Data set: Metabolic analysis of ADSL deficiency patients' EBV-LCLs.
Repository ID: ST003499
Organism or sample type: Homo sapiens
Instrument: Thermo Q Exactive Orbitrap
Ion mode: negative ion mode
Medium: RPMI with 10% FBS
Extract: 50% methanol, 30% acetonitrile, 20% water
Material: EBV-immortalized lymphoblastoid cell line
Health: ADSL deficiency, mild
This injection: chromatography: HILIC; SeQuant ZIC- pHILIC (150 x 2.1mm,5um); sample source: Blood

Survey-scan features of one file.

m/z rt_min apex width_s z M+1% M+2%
117.019 14.33 3.1e5 112 - - -
91.040 14.35 3.0e5 43 - - -
125.900 14.35 1.2e5 14 - - -
167.071 14.35 4.7e4 56 - - -
192.911 14.39 3.3e5 9 - - -
114.934 14.39 3.0e5 5 - - -
196.903 14.39 2.7e5 9 - - -
118.927 14.39 2.1e5 5 - - -
99.926 14.39 2.1e5 5 - - -
146.046 14.39 1.6e5 6 - - -
274.881 14.39 5.7e4 9 - - -
154.947 14.42 1.9e5 209 - - -
129.056 14.44 4.3e5 214 - - -
131.083 14.44 1.2e5 17 - - -
101.025 14.46 3.8e5 15 - - -
98.967 14.46 2.9e5 137 - - -
92.026 14.46 6.1e4 47 - - -
94.993 14.48 3.0e5 13 - - -
338.989 14.48 5.4e4 118 - - -
122.994 14.50 4.6e4 32 - - -
232.925 14.52 1.3e5 148 - - -
80.917 14.54 3.5e5 83 - - -
134.895 14.54 2.6e5 5 - - -
126.905 14.54 1.7e5 312 - - -
293.176 14.54 1.1e5 309 - - -
164.035 14.56 1.6e5 275 - - -
214.833 14.58 4.2e4 47 - - -
78.959 14.61 4.0e5 20 - - -
87.009 14.61 3.2e5 59 - - -
96.960 14.61 1.5e5 82 - - -
125.900 14.61 1.2e5 24 - - -
382.822 14.61 5.3e4 64 - - -
163.113 14.61 4.5e4 92 - - -
330.881 14.63 8.8e4 117 - - -
201.113 14.67 4.4e4 22 - - -
268.740 14.69 5.0e4 64 - - -
101.025 14.71 3.3e5 24 - - -
91.040 14.71 2.9e5 25 - - -
94.993 14.71 2.9e5 10 - - -
173.957 14.71 1.5e5 199 - - -
